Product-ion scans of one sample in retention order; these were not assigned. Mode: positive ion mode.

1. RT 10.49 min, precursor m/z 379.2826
mz = [379.2828, 377.1592, 238.9216, 239.1176, 343.1931, 79.0521, 331.2115, 198.9972, 192.9572, 322.0478, 361.0950, 365.3367, 252.8826, 262.2523, 334.8540, 376.7798, 227.0356, 222.0844];
relInt = [999, 146, 100, 90, 90, 86, 83, 80, 76, 76, 76, 76, 73, 73, 73, 73, 70, 66];

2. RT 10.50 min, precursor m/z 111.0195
mz = [88.0036, 97.0092, 100.0117, 78.9999, 106.0143, 101.0091, 111.0205, 109.0169, 77.9975, 98.0039, 89.0001, 98.0496];
relInt = [999, 755, 713, 248, 200, 145, 138, 134, 114, 107, 96, 41];

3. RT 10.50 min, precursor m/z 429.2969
mz = [429.2964, 427.2615, 427.2973, 376.2792, 384.7555, 189.0053, 426.7634, 221.0600, 235.1299, 301.1534, 363.8214, 373.2407, 264.1616, 340.7792, 369.2051, 369.2800, 426.7929, 341.2924];
relInt = [999, 117, 114, 60, 60, 51, 51, 45, 39, 39, 39, 39, 37, 37, 37, 37, 37, 36];

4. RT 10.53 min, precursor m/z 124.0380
mz = [124.0377, 116.9719, 115.9638, 94.8970, 122.0196, 107.0572];
relInt = [999, 15, 13, 12, 11, 10];

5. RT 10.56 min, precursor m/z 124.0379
mz = [124.0371, 96.0817, 107.0570, 80.0500, 99.9450, 115.9632];
relInt = [999, 27, 27, 24, 24, 15];

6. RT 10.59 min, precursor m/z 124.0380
mz = [124.0376, 82.0258, 80.0478, 116.9749, 115.9607];
relInt = [999, 21, 19, 19, 15];

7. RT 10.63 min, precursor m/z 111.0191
mz = [88.0035, 97.0098, 98.0072, 100.0098, 91.0076, 89.0006, 83.9964, 111.0162, 101.0081, 78.9990, 98.8840, 106.0131, 98.9769, 99.8991, 104.9456];
relInt = [999, 515, 471, 440, 339, 226, 214, 201, 176, 170, 157, 157, 101, 94, 69];

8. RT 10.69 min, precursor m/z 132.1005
mz = [132.1003, 86.0948, 117.9580, 87.0963, 88.0054, 89.0045, 120.0222, 100.0104, 110.0165, 109.0077, 90.9453, 111.9192];
relInt = [999, 871, 126, 120, 85, 75, 75, 70, 70, 53, 47, 36];

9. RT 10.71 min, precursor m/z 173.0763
mz = [173.0771, 137.0552, 130.0569, 154.9666, 156.0992, 130.9341, 133.9277];
relInt = [999, 98, 80, 67, 59, 52, 52];

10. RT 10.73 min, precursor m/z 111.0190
mz = [109.0188, 88.0019, 106.0133, 97.0072, 100.0139, 88.9993, 97.8615, 99.0691, 98.0009, 94.1172, 89.0997];
relInt = [999, 990, 495, 490, 420, 219, 149, 145, 140, 61, 56];

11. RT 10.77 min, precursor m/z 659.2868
mz = [659.2870, 657.4534, 639.3214, 533.2177, 393.0900, 282.9899, 656.4613, 533.1917, 580.4974, 583.2483, 240.0564, 636.0081, 479.7768, 502.3252, 601.4501, 563.2512, 237.9512, 259.0359];
relInt = [999, 274, 52, 32, 31, 29, 28, 26, 26, 26, 25, 25, 24, 23, 23, 22, 21, 21];

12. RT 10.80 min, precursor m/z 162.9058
mz = [162.9040, 121.0613, 145.9011];
relInt = [999, 568, 353];

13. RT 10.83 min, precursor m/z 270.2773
mz = [270.2811, 235.1290, 230.2536, 205.1541, 206.1845, 184.1674, 186.1254, 216.1390, 179.0700];
relInt = [999, 85, 76, 66, 64, 61, 54, 50, 47];

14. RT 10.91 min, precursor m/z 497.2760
mz = [497.2773, 184.0715, 494.5733, 132.0627, 468.7102, 201.9083, 441.1324, 330.7614, 468.2510, 222.1773, 388.1573, 180.9556, 286.8282, 125.0929, 265.1047, 268.7948, 462.1556, 453.7289];
relInt = [999, 215, 204, 143, 124, 121, 121, 113, 106, 102, 102, 98, 98, 94, 94, 94, 94, 90];

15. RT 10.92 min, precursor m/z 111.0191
mz = [88.0031, 97.0079, 98.0018, 100.0106, 111.0193, 100.0481, 78.9985, 106.0132, 109.0211, 101.0074, 93.0454, 89.0013, 91.9996];
relInt = [999, 591, 306, 292, 200, 183, 172, 172, 155, 106, 98, 88, 88];

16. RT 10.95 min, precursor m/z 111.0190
mz = [88.0040, 100.0129, 97.0076, 78.9988, 98.0006, 109.0151, 98.9954, 79.9941, 106.0135, 83.9950, 107.0158, 99.1037, 98.9042, 101.0056];
relInt = [999, 749, 744, 739, 468, 302, 255, 130, 125, 109, 83, 78, 73, 68];

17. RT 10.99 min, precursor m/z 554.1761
mz = [371.0995, 223.0633, 355.0683, 225.0443, 299.0632, 285.0085, 372.1033, 224.0668, 266.9991, 356.0680, 207.0347, 297.0825, 286.0115, 300.0631, 281.0502, 301.0570, 446.1141, 241.0759];
relInt = [999, 929, 491, 435, 338, 316, 272, 226, 222, 213, 189, 187, 127, 127, 121, 114, 102, 100];

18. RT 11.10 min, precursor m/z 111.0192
mz = [88.0032, 97.0094, 98.0161, 89.0049, 78.9979, 109.0180, 98.0012, 93.0029, 109.1286, 94.0260, 109.0685, 83.9797, 109.0878, 100.0148, 100.0339];
relInt = [999, 650, 409, 355, 337, 331, 265, 175, 150, 144, 126, 114, 114, 90, 78];

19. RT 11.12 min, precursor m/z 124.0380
mz = [124.0380, 115.9633, 80.0481, 113.9666];
relInt = [999, 56, 29, 19];

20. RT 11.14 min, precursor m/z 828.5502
mz = [828.5556, 184.0729, 645.4791, 769.4786, 146.9806, 646.4938, 770.4789, 305.9782, 623.4956, 86.0961, 647.5056, 825.4827, 185.0773, 771.4984, 825.6466, 129.0664, 124.9997, 513.2317];
relInt = [999, 993, 366, 216, 212, 197, 125, 95, 81, 80, 73, 45, 44, 41, 40, 37, 35, 35];

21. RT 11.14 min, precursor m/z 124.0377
mz = [124.0379, 116.9700, 115.9616];
relInt = [999, 17, 13];

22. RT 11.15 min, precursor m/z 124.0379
mz = [124.0384, 115.9226, 116.9705, 78.0319, 84.9577];
relInt = [999, 16, 15, 15, 13];

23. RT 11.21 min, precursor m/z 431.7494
mz = [383.1830, 163.0136, 184.0753, 419.2650, 86.0942, 429.3865, 181.0263, 169.0021, 261.0457, 385.1566, 104.1059, 189.0121, 205.0309, 313.2135, 209.0473, 192.9822, 398.8082, 221.0593];
relInt = [999, 980, 905, 886, 867, 867, 829, 735, 735, 679, 622, 622, 603, 603, 584, 565, 565, 547];

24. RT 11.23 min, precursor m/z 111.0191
mz = [97.0087, 100.0122, 88.0033, 109.0157, 78.9993, 106.0086, 93.0041, 83.9979];
relInt = [999, 836, 783, 340, 212, 144, 121, 91];

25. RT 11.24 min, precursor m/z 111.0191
mz = [88.0041, 97.0088, 100.0129, 78.9989, 101.0114, 93.0012, 109.0219, 88.9957, 91.0016, 111.0193, 97.9993];
relInt = [999, 569, 369, 318, 290, 200, 130, 105, 102, 102, 89];

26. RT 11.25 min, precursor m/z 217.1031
mz = [217.1040, 133.9335, 151.9302, 173.9654, 174.9523];
relInt = [999, 148, 102, 54, 54];

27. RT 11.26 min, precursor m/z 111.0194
mz = [88.0064, 100.0103, 78.9986, 101.0078, 98.0076, 89.0017, 109.0197, 106.0139, 97.0063, 91.0038];
relInt = [999, 874, 492, 445, 421, 359, 320, 289, 281, 195];

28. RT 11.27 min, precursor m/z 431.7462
mz = [385.1636, 86.0946, 278.0762, 313.1376, 385.7150, 180.9748, 184.0696, 181.0233, 168.9818, 128.9785, 203.0205, 209.0471, 259.9941, 419.2456, 383.1526, 271.2278, 333.1806, 377.2325];
relInt = [999, 936, 858, 827, 812, 796, 765, 749, 718, 687, 687, 656, 656, 624, 609, 593, 577, 577];

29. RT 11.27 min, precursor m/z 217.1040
mz = [217.1029, 133.9275, 135.9259, 193.9871, 194.9722, 210.8721, 151.9347, 192.9688, 131.0813, 115.9584];
relInt = [999, 158, 83, 78, 70, 60, 54, 47, 39, 36];

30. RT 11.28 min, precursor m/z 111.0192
mz = [97.0092, 88.0038, 106.0153, 98.0079, 91.0062, 98.0509, 83.9945, 100.0112, 78.9921, 109.0172, 101.0068, 93.0036];
relInt = [999, 726, 369, 363, 318, 193, 170, 165, 148, 148, 142, 131];

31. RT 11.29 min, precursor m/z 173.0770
mz = [173.0751, 149.9656, 155.9507, 130.9946, 155.0575, 128.0949, 151.9400, 133.9232, 131.9486];
relInt = [999, 115, 89, 87, 71, 63, 55, 39, 31];

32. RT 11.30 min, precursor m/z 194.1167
mz = [194.1188, 135.0429, 149.1374, 113.0660, 169.9524, 136.0456, 170.9519, 89.0585, 120.0761];
relInt = [999, 158, 73, 63, 63, 51, 51, 49, 41];

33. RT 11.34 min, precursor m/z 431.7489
mz = [184.0724, 163.0163, 196.9837, 419.2571, 382.1718, 211.0187, 158.9969, 195.0375, 377.2099, 206.0211, 262.0252, 277.0812, 198.9963, 203.0239, 223.0140, 431.7447, 408.1477, 216.0548];
relInt = [999, 630, 492, 484, 446, 346, 284, 284, 269, 261, 261, 261, 254, 230, 230, 223, 215, 207];

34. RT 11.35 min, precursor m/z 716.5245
mz = [575.5054, 716.5234, 184.0715, 576.5076, 577.5076, 306.2790, 124.9969, 337.2621, 714.5348, 713.5084, 313.2798, 714.3718, 578.5143, 320.2589, 575.5856, 713.4582, 138.1406, 204.0859];
relInt = [999, 618, 589, 524, 104, 69, 57, 44, 44, 40, 39, 36, 34, 32, 32, 31, 30, 30];

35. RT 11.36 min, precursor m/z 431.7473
mz = [184.0720, 163.0085, 231.1541, 217.1404, 372.1966, 375.2001, 417.2475, 202.1190, 317.1793, 237.0481, 187.0866, 251.0477, 319.1409, 290.1277, 386.1942, 148.0742, 149.0783, 275.0544];
relInt = [999, 819, 669, 639, 619, 569, 549, 519, 500, 490, 470, 450, 430, 410, 390, 350, 350, 340];

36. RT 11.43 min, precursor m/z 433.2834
mz = [433.2838, 184.0711, 375.2044, 203.1129, 178.9978, 216.1304, 198.9987, 124.9967, 184.9840, 214.1211, 163.0132, 431.2521, 189.0031, 225.0183, 201.0047, 361.1882, 419.2433, 199.0386];
relInt = [999, 533, 159, 150, 132, 127, 120, 117, 110, 107, 105, 105, 102, 102, 100, 100, 97, 92];

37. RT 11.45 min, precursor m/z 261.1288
mz = [261.1290, 225.9018, 218.8804, 217.1129, 147.0718, 179.0987, 134.9977];
relInt = [999, 134, 120, 105, 91, 91, 53];

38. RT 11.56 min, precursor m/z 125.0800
mz = [115.9623, 78.0327];
relInt = [999, 339];

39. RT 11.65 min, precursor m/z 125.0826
mz = [116.9697, 78.0274, 83.0612, 123.0502, 118.9663, 115.9620];
relInt = [999, 422, 422, 394, 324, 239];

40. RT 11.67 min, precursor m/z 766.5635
mz = [184.0723, 766.5679, 625.5165, 164.0059, 623.4993, 764.5190, 626.5247, 561.5150, 707.4994, 708.4935, 627.5222, 339.2903, 124.9966, 185.0720, 561.4739, 722.4845, 156.1095, 585.4651];
relInt = [999, 461, 121, 104, 98, 94, 74, 66, 53, 49, 48, 44, 35, 35, 29, 29, 25, 25];

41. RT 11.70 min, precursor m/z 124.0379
mz = [124.0375, 83.0612, 115.9634];
relInt = [999, 25, 12];

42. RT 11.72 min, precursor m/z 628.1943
mz = [371.0999, 355.0676, 223.0643, 372.0988, 445.1177, 299.0587, 356.0674, 297.0817, 267.0000, 225.0426, 357.0674, 207.0304, 285.0084, 281.0514, 429.0859, 373.0946, 224.0634, 359.0311];
relInt = [999, 679, 667, 283, 283, 282, 242, 237, 226, 219, 212, 193, 178, 159, 149, 141, 119, 117];

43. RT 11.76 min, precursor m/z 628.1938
mz = [371.1008, 355.0701, 223.0632, 281.0505, 372.0985, 225.0412, 299.0604, 266.9968, 297.0823, 356.0714, 285.0054, 445.1178, 207.0315, 373.0970, 357.0602, 224.0625, 446.1164, 300.0595];
relInt = [999, 648, 579, 405, 330, 309, 294, 283, 256, 235, 210, 210, 207, 198, 156, 130, 115, 95];

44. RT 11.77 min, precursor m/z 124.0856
mz = [124.0865, 97.0723, 80.0495];
relInt = [999, 40, 36];

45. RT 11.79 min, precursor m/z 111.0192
mz = [88.0048, 97.0088, 109.0197, 83.9963, 101.0092, 78.9993, 106.0098];
relInt = [999, 909, 761, 279, 246, 172, 164];

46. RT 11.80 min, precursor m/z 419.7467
mz = [184.0715, 86.0943, 124.9968, 358.1716, 361.1685, 199.0013, 150.9776, 169.0124, 181.0095, 179.0403, 163.0146, 362.1671, 160.0321, 169.0355, 185.0112, 352.7352, 170.9842, 109.1004];
relInt = [999, 480, 437, 399, 344, 328, 322, 306, 306, 295, 279, 262, 235, 218, 213, 202, 191, 180];

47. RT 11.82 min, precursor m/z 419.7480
mz = [184.0729, 361.1662, 358.1709, 157.0144, 86.0936, 419.7436, 170.9941, 176.9969, 163.0135, 225.0320, 152.9904, 362.1637, 191.0016, 124.9975, 191.0365, 183.0296, 363.1604, 223.0244];
relInt = [999, 703, 436, 356, 314, 314, 267, 239, 230, 202, 197, 188, 183, 178, 178, 174, 174, 169];

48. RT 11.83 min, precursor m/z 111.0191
mz = [97.0089, 109.0197, 100.0102, 88.0036, 89.9032, 78.9992, 89.9979, 98.0073, 83.9930, 106.0127, 91.0477];
relInt = [999, 672, 554, 500, 372, 336, 336, 281, 236, 227, 173];

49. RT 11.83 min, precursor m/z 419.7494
mz = [163.0139, 361.1672, 184.0754, 124.9988, 179.0137, 86.0992, 167.0109, 199.9390, 209.0810, 155.0015, 319.1163, 186.9886, 185.0125, 200.9889, 170.9978, 156.0089, 168.9935, 213.0169];
relInt = [999, 845, 761, 645, 599, 476, 377, 377, 369, 361, 353, 346, 323, 292, 277, 269, 269, 261];

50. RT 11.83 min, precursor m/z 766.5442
mz = [184.0726, 625.5218, 766.5424, 626.5293, 185.0767, 764.5212, 146.9808, 762.5688, 763.5988, 763.5283, 627.5491, 121.1024, 385.2780, 120.9663, 598.2685, 123.1169, 583.4774, 629.5558];
relInt = [999, 675, 465, 310, 150, 109, 85, 68, 65, 59, 57, 54, 51, 45, 40, 39, 37, 36];

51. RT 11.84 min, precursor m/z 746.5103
mz = [184.0728, 746.5143, 744.5875, 387.2917, 601.5176, 605.5494, 703.4586, 743.5388, 603.5377, 602.5223, 164.0050, 385.2732, 185.0731, 279.2711, 704.4832, 463.2187, 361.2716, 364.2644];
relInt = [999, 525, 306, 157, 144, 133, 123, 122, 112, 106, 91, 91, 75, 72, 72, 71, 67, 57];

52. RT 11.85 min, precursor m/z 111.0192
mz = [97.0092, 88.0036, 100.0125, 94.0008, 108.9997, 83.9973, 78.9996, 97.9990, 106.0071];
relInt = [999, 730, 730, 359, 337, 326, 314, 314, 314];

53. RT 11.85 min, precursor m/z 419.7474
mz = [361.1650, 184.0745, 163.0135, 86.0947, 124.9986, 226.0437, 363.1650, 155.0001, 168.9922, 358.1630, 189.0049, 167.0075, 169.0186, 345.6792, 283.2613, 284.1079, 223.0220, 185.0537];
relInt = [999, 843, 642, 316, 296, 286, 276, 261, 226, 226, 221, 201, 201, 186, 176, 176, 171, 166];

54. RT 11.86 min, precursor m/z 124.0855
mz = [124.0861, 78.0361, 107.0591, 115.9602, 98.0562, 116.9707];
relInt = [999, 39, 30, 29, 28, 21];

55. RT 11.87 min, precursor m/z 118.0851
mz = [118.0861, 117.9553, 117.0994, 117.0735, 118.1216, 116.9686];
relInt = [999, 127, 86, 83, 70, 51];

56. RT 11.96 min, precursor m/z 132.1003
mz = [86.0960, 132.0996, 101.0109, 121.9674, 107.0575, 121.0235, 97.0042];
relInt = [999, 756, 89, 82, 77, 70, 67];

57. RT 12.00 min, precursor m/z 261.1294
mz = [261.1292, 215.8932, 183.1060, 115.9640];
relInt = [999, 144, 114, 108];

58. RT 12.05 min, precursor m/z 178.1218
mz = [178.1194, 119.0593, 138.1214, 150.1268, 153.9337];
relInt = [999, 134, 80, 63, 51];

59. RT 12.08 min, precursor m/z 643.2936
mz = [643.2937, 640.5409, 641.4872, 89.0591, 252.1228, 511.1845, 184.0710, 199.0847, 230.9699, 513.0784, 536.8379, 250.1626, 640.9193, 582.4478, 204.0872, 236.0419, 264.2648, 500.1796];
relInt = [999, 203, 125, 86, 84, 64, 62, 62, 62, 55, 55, 53, 51, 49, 45, 43, 43, 43];

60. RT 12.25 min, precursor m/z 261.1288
mz = [261.1302, 221.1704, 203.0920, 245.1166, 206.1130, 113.0050, 259.1472, 243.1284];
relInt = [999, 93, 83, 80, 70, 66, 50, 40];

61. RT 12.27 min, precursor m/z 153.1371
mz = [153.1360, 96.0824, 135.9238];
relInt = [999, 124, 72];

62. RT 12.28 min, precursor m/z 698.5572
mz = [184.0722, 262.2534, 680.5500, 518.4905, 337.2732, 263.2523, 696.4692, 280.2599, 681.5503, 250.2567, 695.9676, 364.2573, 696.9856, 124.9995, 279.2659, 500.4907, 519.4980, 560.5128];
relInt = [999, 597, 308, 264, 234, 167, 167, 155, 146, 130, 121, 100, 99, 94, 82, 73, 66, 64];

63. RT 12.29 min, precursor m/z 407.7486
mz = [337.1702, 339.1666, 335.2698, 163.0095, 184.9861, 189.0019, 86.0973, 227.0359, 328.0108, 191.0083, 218.0551, 201.0091, 352.6919, 170.9863, 295.2654, 173.0064, 186.9885, 308.1150];
relInt = [999, 459, 383, 346, 327, 320, 302, 264, 258, 245, 239, 232, 232, 220, 207, 201, 195, 195];

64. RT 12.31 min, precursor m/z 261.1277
mz = [261.1293, 137.0605, 230.8785, 259.1228, 254.9066, 160.1157, 190.1019, 178.1250];
relInt = [999, 120, 100, 95, 87, 66, 66, 50];

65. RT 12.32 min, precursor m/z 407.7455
mz = [337.1658, 339.1581, 163.0164, 87.0983, 199.0010, 167.0134, 337.1218, 184.0641, 157.0152, 268.2587, 336.1444, 405.2473, 152.9906, 225.0733, 209.0628, 197.0269, 216.0189, 225.0374];
relInt = [999, 422, 218, 204, 204, 186, 173, 169, 160, 155, 155, 155, 151, 133, 129, 124, 124, 124];

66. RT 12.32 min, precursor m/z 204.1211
mz = [204.1225, 162.0503, 149.1151, 85.0269, 133.0721];
relInt = [999, 147, 139, 123, 86];

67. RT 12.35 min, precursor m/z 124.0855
mz = [124.0856, 115.9639, 78.0327];
relInt = [999, 26, 21];

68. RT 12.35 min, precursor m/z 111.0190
mz = [97.0135, 100.0095, 88.0017, 98.0101, 109.0168];
relInt = [999, 936, 666, 444, 285];

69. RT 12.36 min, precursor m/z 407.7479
mz = [337.1681, 86.0946, 339.1640, 163.0152, 407.7531, 258.0037, 124.9963, 191.0291, 184.0721, 195.0492, 253.0696, 189.0036, 334.1679, 127.1461, 352.1967, 234.0636, 186.9997, 213.0811];
relInt = [999, 606, 529, 487, 435, 401, 341, 324, 316, 316, 299, 290, 282, 256, 256, 239, 222, 222];

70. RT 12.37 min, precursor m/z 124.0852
mz = [124.0859, 80.0427, 96.0420, 116.9721];
relInt = [999, 18, 12, 12];

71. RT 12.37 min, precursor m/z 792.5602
mz = [184.0715, 792.5563, 651.5344, 652.5358, 790.5681, 653.5421, 185.0763, 124.9957, 341.3028, 789.6187, 789.5560, 354.2781, 478.3346, 788.5990];
relInt = [999, 500, 439, 158, 60, 60, 59, 38, 31, 31, 27, 24, 24, 24];

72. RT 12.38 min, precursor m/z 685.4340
mz = [685.4348, 184.0724, 665.4402, 93.8649, 87.0431, 497.2583, 609.4006, 124.9931, 482.5729, 479.3475, 190.1187, 563.3650, 268.9924, 372.0901, 373.1004, 682.4724, 683.4860, 285.0056];
relInt = [999, 671, 59, 39, 36, 36, 36, 35, 33, 29, 28, 28, 26, 25, 25, 25, 25, 24];

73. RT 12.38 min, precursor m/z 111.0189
mz = [97.0090, 88.0025, 83.9944, 100.0145, 109.0190, 88.9981];
relInt = [999, 867, 320, 311, 302, 226];

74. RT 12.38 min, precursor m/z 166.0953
mz = [166.0944, 124.0866, 83.0570, 120.0792, 125.0698];
relInt = [999, 301, 174, 106, 81];

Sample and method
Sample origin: Mus musculus
Mass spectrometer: maXis
Project: CalTech murine model autism study
Keywords: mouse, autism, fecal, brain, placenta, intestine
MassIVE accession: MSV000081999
